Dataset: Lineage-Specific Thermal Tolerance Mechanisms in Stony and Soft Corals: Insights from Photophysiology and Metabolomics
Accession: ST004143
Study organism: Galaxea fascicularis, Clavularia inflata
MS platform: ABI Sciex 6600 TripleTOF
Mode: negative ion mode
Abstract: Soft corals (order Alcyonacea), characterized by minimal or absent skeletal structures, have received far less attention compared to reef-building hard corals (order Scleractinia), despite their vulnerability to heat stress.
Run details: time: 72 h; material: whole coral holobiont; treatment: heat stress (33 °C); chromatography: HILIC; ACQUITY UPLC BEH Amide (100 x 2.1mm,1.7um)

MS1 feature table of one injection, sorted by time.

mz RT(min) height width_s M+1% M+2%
227.067 2.00 7.9e5 3 - -
227.129 2.00 7.6e5 5 - -
176.035 2.00 7.1e5 4 - -
197.013 2.01 4.5e6 19 - -
677.370 2.01 1.6e6 15 51 -
822.498 2.01 1.5e6 3 - -
80.729 2.01 1.4e6 5 - -
168.016 2.01 9.0e5 5 - -
89.015 2.03 8.7e6 62 - -
589.408 2.03 8.0e6 5 35 -
570.402 2.03 5.7e6 5 35 -
272.078 2.03 2.5e6 19 - -
762.531 2.03 1.8e6 5 - -
632.414 2.03 1.4e6 6 - -
593.403 2.03 1.4e6 6 - -
769.558 2.03 1.1e6 31 - -
126.031 2.03 1.1e6 48 - -
789.549 2.03 1.0e6 3 - -
173.036 2.03 8.2e5 16 - -
146.000 2.03 8.0e5 18 - -
99.926 2.03 6.8e5 11 - -
830.673 2.03 5.4e5 3 - -
247.009 2.04 1.9e6 18 - -
197.065 2.04 1.8e6 17 - -
606.423 2.04 1.8e6 7 47 -
592.407 2.04 1.2e6 6 - -
165.056 2.04 1.1e6 18 - -
202.072 2.04 1.1e6 8 - -
103.017 2.04 9.5e5 11 - -
708.418 2.04 9.5e5 4 - -
377.233 2.04 8.8e5 25 - -
898.626 2.04 8.2e5 5 - -
158.036 2.04 8.1e5 23 - -
107.050 2.04 8.0e5 9 - -
98.976 2.04 7.9e5 21 - -
173.047 2.04 6.2e5 12 - -
544.386 2.05 5.1e6 6 - -
230.997 2.05 3.4e6 25 - -
132.045 2.05 2.8e6 18 - -
315.197 2.05 2.0e6 27 - -
279.160 2.05 1.2e6 7 - -
216.981 2.05 1.2e6 57 - -
151.026 2.05 1.2e6 79 - -
138.023 2.05 1.1e6 6 - -
868.534 2.05 1.1e6 11 - -
616.418 2.05 1.1e6 4 - -
170.047 2.05 9.7e5 86 - -
739.432 2.05 9.7e5 10 - -
233.118 2.05 9.4e5 20 - -
234.016 2.05 8.9e5 26 - -
149.011 2.05 8.4e5 13 - -
136.999 2.05 7.3e5 20 - -
909.551 2.05 6.2e5 7 - -
195.067 2.05 5.8e5 5 - -
135.045 2.06 2.8e6 8 - -
595.382 2.06 1.8e6 5 - -
297.171 2.06 1.3e6 7 - -
134.895 2.06 8.8e5 6 - -
162.049 2.06 8.2e5 58 - -
575.392 2.06 8.2e5 3 - -
954.531 2.06 8.2e5 18 - -
570.361 2.06 8.1e5 5 - -
394.196 2.06 8.0e5 11 - -
200.986 2.07 5.6e6 22 12 -
150.056 2.07 2.4e6 21 - -
568.363 2.07 2.3e6 5 - -
121.030 2.07 2.3e6 18 - -
275.006 2.07 1.2e6 19 - -
297.244 2.07 1.2e6 28 - -
270.216 2.07 1.2e6 25 - -
324.218 2.07 9.5e5 3 - -
293.212 2.07 9.3e5 22 - -
162.056 2.07 8.8e5 17 - -
930.530 2.07 7.7e5 15 - -
151.015 2.07 7.6e5 10 - -
150.032 2.07 6.0e5 10 - -
214.018 2.08 3.0e6 16 - -
698.520 2.08 1.4e6 7 - -
581.366 2.08 1.0e6 4 - -
213.998 2.09 3.4e6 15 - -
157.087 2.09 2.5e6 14 - -
115.040 2.09 1.5e6 92 - -
257.212 2.09 8.1e5 14 - -
176.035 2.09 7.1e5 15 - -
214.989 2.09 6.9e5 9 - -
649.309 2.09 6.3e5 3 - -
197.058 2.09 6.2e5 13 - -
274.003 2.10 9.9e6 19 - -
269.212 2.10 5.6e6 26 - -
405.040 2.10 5.3e6 17 - -
393.192 2.10 3.3e6 16 - -
143.035 2.10 3.0e6 74 - -
321.171 2.10 1.6e6 29 - -
554.347 2.10 1.4e6 5 - -
927.512 2.10 8.5e5 15 - -
883.535 2.11 8.1e6 17 54 27
94.981 2.11 7.2e6 20 - -
135.945 2.11 3.8e6 80 - -
492.310 2.11 2.1e6 9 - -
72.993 2.11 2.0e6 63 - -
